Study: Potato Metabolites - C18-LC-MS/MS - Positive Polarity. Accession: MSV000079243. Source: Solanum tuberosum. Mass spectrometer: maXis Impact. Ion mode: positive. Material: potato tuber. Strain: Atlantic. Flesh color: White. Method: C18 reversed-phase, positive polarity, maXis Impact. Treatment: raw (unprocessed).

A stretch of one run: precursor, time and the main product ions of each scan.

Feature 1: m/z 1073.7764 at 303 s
751.4828 (100), 376.2465 (66), 484.3243 (52), 752.4880 (45), 555.3580 (29), 371.1576 (28), 470.2239 (28), 376.7458 (27), 880.5422 (25), 169.1340 (22), 879.5336 (21), 1073.7802 (19), 270.1075 (17), 268.1647 (17)

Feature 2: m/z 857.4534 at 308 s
857.4534 (100), 616.3289 (52), 299.1325 (52), 219.1316 (42), 212.1028 (37), 171.1129 (31), 748.3896 (28), 281.1246 (28), 217.0836 (26), 734.3911 (24), 86.0975 (21), 129.1000 (20), 269.1215 (20), 120.0776 (20)

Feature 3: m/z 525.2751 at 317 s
136.0757 (100), 343.7036 (53), 201.0851 (35), 183.1482 (31), 173.0927 (27), 344.2065 (26), 102.0556 (24), 442.2755 (21), 492.2963 (18), 379.2100 (16), 211.1426 (16), 137.0804 (16), 119.0474 (15), 295.1757 (15)

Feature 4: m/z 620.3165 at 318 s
540.0048 (100), 477.9897 (40), 558.0157 (34), 475.9908 (25), 455.9858 (21), 393.9705 (21), 413.9775 (21), 415.9734 (18), 331.9525 (15), 541.0058 (13), 351.9603 (12), 287.9465 (10), 120.0802 (9), 125.9906 (8)

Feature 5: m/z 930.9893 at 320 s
930.9882 (100), 616.3287 (35), 299.1329 (19), 398.2028 (17), 212.1037 (14), 219.1336 (14), 617.3263 (13), 281.1244 (12), 245.1286 (12), 346.1747 (10), 120.0789 (10), 821.9262 (10), 380.1908 (9), 822.4186 (9)

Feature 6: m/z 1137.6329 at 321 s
1137.6321 (100), 129.1025 (28), 950.3911 (27), 962.5654 (26), 260.1062 (26), 355.1968 (25), 618.3739 (23), 759.5919 (21), 619.3200 (21), 519.3198 (20), 373.1898 (19), 374.1883 (19), 520.2602 (19), 129.0677 (17)

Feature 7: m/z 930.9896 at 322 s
930.9847 (100), 616.3304 (55), 219.1349 (27), 617.3332 (25), 299.1338 (24), 212.1025 (23), 245.1270 (18), 821.9289 (17), 281.1253 (16), 380.1882 (15), 865.4362 (15), 398.2039 (14), 562.2464 (14), 822.4230 (14)

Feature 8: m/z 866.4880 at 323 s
866.4878 (100), 110.0693 (1), 594.3282 (1), 864.4872 (1), 129.1004 (1), 324.1342 (1)

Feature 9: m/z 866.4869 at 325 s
866.4879 (100), 676.2516 (8), 864.4649 (6), 761.7737 (4), 115.0388 (4), 863.4514 (4), 186.0855 (4), 607.3552 (4), 454.2004 (3), 228.1476 (3), 460.1096 (3), 173.0600 (3), 465.2522 (3), 792.6924 (3)

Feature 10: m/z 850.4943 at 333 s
850.4940 (100), 159.0754 (1), 563.2320 (1), 120.0813 (1), 221.1004 (1), 110.0703 (1), 129.1032 (1), 840.9113 (1), 209.0964 (1)

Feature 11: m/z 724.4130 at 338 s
722.4446 (100), 129.1010 (8), 132.0986 (5), 120.0801 (5), 622.0306 (5), 706.4223 (4)

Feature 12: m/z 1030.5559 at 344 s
1030.5548 (100), 249.1000 (2), 110.1026 (1), 221.1009 (1), 1018.2202 (1), 130.0554 (1), 116.0702 (1), 435.1560 (1), 175.1128 (1), 158.1076 (1), 873.3737 (1), 943.9166 (1), 336.1638 (1), 507.2395 (1)

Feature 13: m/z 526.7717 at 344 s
526.7719 (100), 398.3411 (81), 399.3451 (19), 453.7439 (12), 85.0288 (12), 129.0541 (11), 400.3479 (6), 145.0475 (5), 147.0643 (4), 454.2423 (4), 97.0329 (4), 365.0996 (3), 454.7475 (3)

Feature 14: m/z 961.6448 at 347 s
631.3078 (100), 401.1971 (95), 714.3475 (90), 813.4117 (82), 831.4276 (74), 183.1500 (67), 532.2413 (67), 187.0698 (65), 732.3569 (62), 603.3177 (59), 318.1134 (58), 814.4214 (56), 632.3178 (55), 187.1453 (52)

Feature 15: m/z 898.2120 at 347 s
286.1392 (100), 197.0915 (67), 120.0792 (60), 440.2106 (49), 240.1343 (39), 187.1095 (39), 268.1298 (38), 215.1379 (37), 534.6061 (36), 183.1508 (35), 244.1306 (34), 441.2218 (34), 384.1379 (34), 553.3104 (34)

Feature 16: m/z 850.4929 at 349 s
850.4912 (100), 213.1569 (2), 848.4848 (1), 159.0918 (1), 185.1655 (1), 186.1659 (1), 789.4155 (1), 147.0711 (1), 121.0855 (1), 340.1904 (1), 136.0763 (1), 214.1624 (1), 130.0680 (1), 227.0991 (1)

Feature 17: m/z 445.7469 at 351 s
398.3414 (100), 445.7468 (48), 399.3440 (32), 400.3479 (7)

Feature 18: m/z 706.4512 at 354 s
706.4515 (100)

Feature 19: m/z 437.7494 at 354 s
398.3409 (100), 399.3422 (43), 437.7480 (32), 98.0958 (16), 308.6780 (13), 400.3492 (12), 98.9759 (10), 201.0043 (9), 318.1877 (9), 129.0544 (7), 350.6860 (6), 299.6815 (5), 317.6852 (5), 309.1780 (5)

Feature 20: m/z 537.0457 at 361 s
129.1010 (100), 203.1214 (69), 201.1193 (48), 104.0530 (39), 240.1349 (35), 200.1362 (32), 143.1218 (31), 299.1675 (31), 86.0987 (31), 231.1003 (30), 102.0546 (29), 158.1016 (27), 185.1637 (26), 358.1571 (25)

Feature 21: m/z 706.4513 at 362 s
706.4481 (100), 129.1019 (19), 131.0858 (13), 469.4714 (11), 292.1656 (10), 141.1024 (10), 157.1015 (10), 244.1336 (9), 670.6725 (9), 268.1722 (9), 391.1608 (9), 670.0033 (9), 340.1672 (9), 240.1346 (8)

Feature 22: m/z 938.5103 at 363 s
938.5099 (100), 894.5206 (6), 895.5223 (4), 189.0756 (2), 380.3304 (1), 936.4903 (1), 734.4482 (1), 129.0537 (1), 896.5201 (1), 834.4879 (1), 381.3358 (1)

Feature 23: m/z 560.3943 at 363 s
560.3932 (100), 365.3119 (1), 398.3388 (1), 159.1166 (1), 134.1104 (1), 97.0292 (1), 109.1033 (1), 98.0962 (1), 136.0718 (1), 209.1121 (1), 111.0784 (1), 113.0598 (1), 293.2121 (1), 173.0219 (1)

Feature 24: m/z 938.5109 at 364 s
938.5100 (100), 894.5172 (8), 895.5226 (4), 380.3322 (2), 896.5269 (1), 189.0759 (1), 398.3415 (1), 129.0554 (1), 734.4465 (1), 706.4487 (1)

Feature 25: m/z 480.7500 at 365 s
398.3406 (100), 480.7526 (70), 129.0534 (32), 364.7197 (32), 399.3474 (29), 98.0986 (28), 85.0318 (24), 173.1286 (19), 215.0611 (18), 426.3353 (18), 458.7538 (17), 129.1030 (17), 256.0500 (16), 189.0778 (15)

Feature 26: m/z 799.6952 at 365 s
185.1644 (100), 213.1593 (92), 227.1022 (71), 326.1693 (33), 199.1070 (32), 718.3834 (22), 183.1496 (20), 746.6553 (17), 718.8871 (16), 211.1444 (16), 214.1616 (15), 718.1327 (14), 136.0755 (12), 718.6354 (12)

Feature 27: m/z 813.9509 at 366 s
213.1588 (100), 185.1649 (84), 227.1027 (63), 199.1079 (29), 326.1689 (24), 732.6394 (22), 183.1484 (21), 211.1423 (19), 732.8899 (19), 326.2455 (13), 136.0751 (13), 214.1642 (12), 201.1227 (12), 186.1668 (12)

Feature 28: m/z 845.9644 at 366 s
185.1656 (100), 213.1608 (73), 227.1022 (68), 199.1073 (37), 764.8984 (35), 136.0753 (35), 86.0965 (33), 183.1494 (28), 201.1241 (24), 326.1701 (24), 604.2635 (23), 214.1618 (22), 326.2422 (22), 120.0799 (20)

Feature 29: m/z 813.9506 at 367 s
213.1597 (100), 185.1649 (89), 227.1028 (87), 199.1077 (50), 326.1725 (27), 183.1488 (25), 86.0970 (19), 211.1440 (19), 732.8914 (16), 326.2455 (14), 201.1220 (13), 732.6367 (13), 228.1055 (13), 732.3956 (11)

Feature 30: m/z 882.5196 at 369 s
882.5192 (100), 116.0711 (6), 136.0760 (4), 86.0959 (4), 880.5010 (4), 189.0848 (3), 863.7418 (3), 107.0529 (3), 120.0819 (3), 251.0983 (3), 213.1616 (3), 860.8206 (3), 84.0428 (3), 129.1024 (3)

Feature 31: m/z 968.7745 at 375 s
213.1602 (100), 185.1662 (62), 136.0776 (61), 326.2415 (34), 227.1005 (32), 86.0961 (23), 214.1635 (23), 277.1562 (20), 247.1311 (19), 249.1586 (18), 410.1955 (17), 915.7440 (13), 326.1696 (12), 211.1430 (12)

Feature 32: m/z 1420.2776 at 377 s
1420.2826 (100), 116.0709 (33), 245.1308 (21), 129.0992 (14), 1382.2830 (12), 1414.6216 (10), 217.1334 (10), 263.1407 (10), 1414.2955 (10), 86.0992 (10), 1414.9546 (9), 1381.9078 (9), 360.1895 (9), 120.0823 (8)

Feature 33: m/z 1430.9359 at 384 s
1430.9412 (100), 116.0702 (49), 245.1273 (46), 360.1892 (35), 1393.8976 (31), 1425.4497 (29), 1425.0043 (27), 187.1458 (26), 1409.1049 (25), 159.0718 (24), 1190.1637 (24), 1392.2573 (24), 1428.7535 (24), 120.0796 (24)

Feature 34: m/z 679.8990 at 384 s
357.2475 (100), 185.1647 (96), 129.1002 (60), 260.1977 (54), 226.1558 (51), 622.0292 (49), 213.1609 (38), 86.0982 (35), 159.0930 (28), 358.2525 (27), 578.2432 (27), 227.1490 (22), 183.1187 (21), 560.3192 (20)

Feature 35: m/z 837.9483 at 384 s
798.9423 (100), 798.4420 (93), 799.4382 (58), 300.1170 (32), 543.2816 (22), 245.0926 (21), 183.1467 (20), 288.1171 (18), 274.0981 (18), 799.9357 (18), 371.1514 (18), 820.4277 (18), 129.1000 (17), 585.2869 (17)

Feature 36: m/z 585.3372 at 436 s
216.1220 (100), 159.0630 (18), 115.0344 (15), 217.1265 (14), 242.1351 (12), 298.1971 (12), 558.0094 (10), 123.1152 (10), 585.3442 (10), 202.1040 (8), 324.2126 (7), 140.1194 (7), 344.1618 (6), 426.3517 (6)

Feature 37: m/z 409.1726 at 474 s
409.1759 (100), 348.8582 (13), 178.9034 (11), 313.8706 (11), 197.0205 (10), 253.0807 (10), 399.3911 (9), 116.9619 (9), 315.1541 (9), 309.1541 (9), 352.3056 (9), 167.9955 (8), 235.9183 (8), 145.0408 (8)

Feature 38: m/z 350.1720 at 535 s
136.0521 (100), 124.1110 (52), 138.0499 (29), 123.1151 (17), 133.9286 (13), 105.0789 (13), 212.8987 (12), 274.9318 (11), 82.0470 (11), 94.0606 (11), 201.8643 (11), 292.8494 (10), 164.9836 (10), 183.9383 (10)

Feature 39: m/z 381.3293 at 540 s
381.3270 (100), 111.0372 (34), 364.3192 (19), 365.2914 (18), 79.0561 (18), 155.0646 (17), 363.3119 (15), 144.8542 (15), 131.0523 (14), 306.8825 (13), 135.9635 (12), 129.0454 (12), 209.9670 (12), 127.0314 (12)

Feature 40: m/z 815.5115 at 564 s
815.5093 (100), 582.0575 (10), 93.0730 (9), 165.0399 (9), 698.8097 (9), 175.9954 (8), 213.9300 (8), 133.0833 (8), 613.9069 (8), 119.0463 (7), 622.0377 (7), 695.8274 (7), 508.3510 (7), 725.6213 (7)

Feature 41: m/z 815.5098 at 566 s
815.5119 (100), 133.0923 (4), 121.0592 (4), 177.0678 (4), 391.4796 (4), 562.7203 (4), 346.8706 (4), 568.2476 (4), 245.1973 (4), 678.3153 (4), 536.2947 (4), 189.0975 (3), 234.9939 (3), 673.4304 (3)

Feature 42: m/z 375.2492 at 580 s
375.2509 (100), 249.1094 (12), 93.0691 (7), 155.0251 (6), 227.2679 (6), 100.9680 (6), 209.0576 (5), 255.2428 (5), 361.7886 (5), 146.9847 (5), 215.9354 (5), 227.1900 (5), 286.3462 (5), 129.0722 (5)

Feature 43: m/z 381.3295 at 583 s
381.3290 (100), 111.0387 (30), 145.0443 (21), 363.3210 (18), 131.0269 (13), 127.0293 (13), 364.3170 (13), 121.0704 (11), 128.0376 (11), 201.9776 (10), 97.0450 (10), 355.9641 (9), 310.2430 (9), 150.0599 (9)

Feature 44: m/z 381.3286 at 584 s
381.3287 (100), 111.0377 (41), 129.0461 (25), 363.3159 (25), 127.0335 (17), 145.0436 (12), 347.2845 (11), 113.0165 (11), 115.9594 (9), 363.2235 (9), 309.2453 (9), 133.0350 (8), 209.9124 (8), 77.0064 (8)

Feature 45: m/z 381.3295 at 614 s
381.3276 (100), 129.0479 (33), 111.0372 (30), 363.3161 (18), 145.0408 (14), 127.0320 (11), 365.2969 (10), 361.3015 (8), 141.0012 (7), 112.0453 (6), 364.3200 (6), 131.0281 (6), 151.0064 (6), 348.2891 (6)

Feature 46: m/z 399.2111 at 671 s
115.9603 (100), 133.9693 (32), 379.3117 (21), 290.9291 (21), 313.9557 (21), 399.2110 (20), 330.1072 (19), 395.9619 (18), 119.0117 (17), 384.3249 (17), 206.0244 (17), 142.9581 (16), 159.9698 (16), 117.9588 (16)

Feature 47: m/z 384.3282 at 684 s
384.3296 (100), 292.8320 (20), 128.0331 (17), 328.2061 (16), 212.9366 (15), 382.3335 (15), 149.1332 (15), 132.0485 (13), 144.9573 (13), 177.8786 (13), 184.0302 (13), 119.0507 (13), 81.0702 (12), 126.0541 (12)

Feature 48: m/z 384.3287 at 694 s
384.3267 (100), 343.2332 (15), 382.3317 (15), 321.8400 (12), 129.0453 (12), 146.0438 (12), 286.8481 (11), 169.9861 (11), 217.0023 (11), 182.9879 (10), 109.1078 (10), 159.0066 (9), 231.0607 (9), 143.0842 (9)

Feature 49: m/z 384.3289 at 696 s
384.3293 (100), 308.8367 (13), 113.9603 (13), 341.0340 (12), 225.0644 (12), 132.0495 (11), 168.9533 (11), 132.9389 (10), 181.0163 (10), 92.0534 (9), 198.9513 (9), 382.3279 (9), 142.9463 (9), 185.9720 (9)

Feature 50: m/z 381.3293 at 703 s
381.3269 (100), 351.2981 (33), 129.0443 (30), 111.0365 (29), 344.3408 (28), 204.9810 (26), 115.0581 (24), 132.9892 (22), 127.0292 (22), 280.8848 (21), 261.7577 (20), 89.0581 (20), 129.9683 (19), 186.9655 (19)

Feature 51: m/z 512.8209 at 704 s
217.9562 (100), 194.9414 (49), 336.8083 (36), 318.7949 (35), 408.7910 (34), 381.7990 (25), 212.9495 (24), 415.1986 (22), 166.9458 (22), 204.9336 (20), 148.9341 (19), 295.8070 (18), 285.8284 (18), 354.8143 (18)

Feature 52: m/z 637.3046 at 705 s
637.3056 (100), 393.0847 (19), 337.0263 (12), 239.0435 (6), 394.0919 (6), 147.1146 (6), 307.1100 (5), 449.1577 (5), 151.0259 (5), 581.2360 (5), 116.9728 (4), 197.9793 (4), 582.2456 (4), 161.1196 (4)

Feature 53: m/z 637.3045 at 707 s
637.3039 (100), 449.1487 (29), 581.2423 (10), 450.1499 (8), 239.0476 (5), 393.0901 (5), 215.1407 (4), 147.1161 (4), 582.2459 (4), 269.1251 (3), 369.1849 (3), 451.1687 (2), 449.2078 (2), 83.0508 (2)

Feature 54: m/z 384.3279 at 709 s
384.3290 (100), 111.0381 (10), 156.9995 (10), 355.1070 (8), 286.9961 (8), 89.9404 (8), 207.8951 (7), 124.9448 (7), 217.9644 (7), 166.9819 (7), 132.0462 (7), 212.0641 (7), 92.0591 (6), 128.0353 (6)

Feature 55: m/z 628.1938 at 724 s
355.0691 (100), 223.0640 (60), 371.0995 (41), 357.0617 (40), 356.0703 (39), 299.0602 (38), 285.0101 (35), 225.0447 (34), 266.9996 (23), 281.0517 (23), 341.0155 (20), 359.0256 (20), 207.0319 (17), 429.0869 (16)

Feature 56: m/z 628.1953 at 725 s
355.0697 (100), 223.0639 (42), 225.0432 (39), 356.0709 (30), 299.0631 (29), 371.1000 (27), 281.0512 (24), 359.0328 (22), 266.9990 (16), 341.0220 (15), 149.0450 (14), 357.0718 (13), 285.0119 (13), 150.0501 (13)

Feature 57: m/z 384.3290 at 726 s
384.3279 (100), 126.9679 (8), 136.0332 (8), 131.9800 (7), 340.2007 (6), 113.9751 (6), 149.9672 (6), 129.0437 (6), 135.1210 (6), 172.9855 (6), 166.9921 (5), 310.8069 (5), 361.2870 (5), 112.0432 (5)

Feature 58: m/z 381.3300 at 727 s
381.3285 (100), 127.0329 (34), 129.0465 (24), 77.0012 (22), 363.3166 (21), 91.0583 (20), 95.0864 (20), 120.9610 (20), 215.0220 (19), 268.9416 (19), 132.0531 (19), 220.1162 (18), 231.1361 (17), 209.9310 (16)

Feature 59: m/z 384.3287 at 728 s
384.3284 (100), 382.3314 (8), 95.0070 (7), 174.8947 (7), 160.9582 (7), 99.0612 (6), 381.3651 (6), 158.9740 (6), 186.9250 (6), 109.0849 (6), 124.9916 (6), 328.8874 (6), 381.3346 (5), 98.0682 (5)

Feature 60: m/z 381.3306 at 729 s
381.3288 (100), 129.0478 (31), 363.3175 (22), 97.0470 (20), 178.9636 (17), 113.0219 (15), 188.0085 (15), 365.2834 (14), 209.0464 (13), 170.1183 (13), 241.9024 (13), 192.9793 (12), 132.0486 (12), 208.0701 (12)

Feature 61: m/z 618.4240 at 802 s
540.0036 (100), 477.9984 (69), 558.0133 (36), 455.9951 (18), 615.5768 (17), 125.9953 (16), 292.9223 (16), 89.0657 (15), 186.9712 (15), 263.9436 (15), 351.9602 (15), 353.9655 (15), 184.9755 (15), 413.9781 (14)

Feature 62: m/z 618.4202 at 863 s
540.0049 (100), 455.9770 (59), 478.0025 (51), 355.0141 (49), 345.8578 (45), 329.9651 (38), 125.9941 (37), 534.0150 (37), 373.9661 (36), 496.0543 (36), 176.0644 (34), 189.9659 (34), 291.2419 (34), 494.0193 (34)

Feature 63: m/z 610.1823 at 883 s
355.0686 (100), 221.0842 (61), 285.0114 (51), 299.0604 (48), 281.0518 (34), 356.0687 (33), 239.0932 (32), 300.0624 (28), 400.9854 (27), 149.0441 (26), 286.9966 (25), 266.9973 (21), 147.0622 (19), 357.0685 (19)
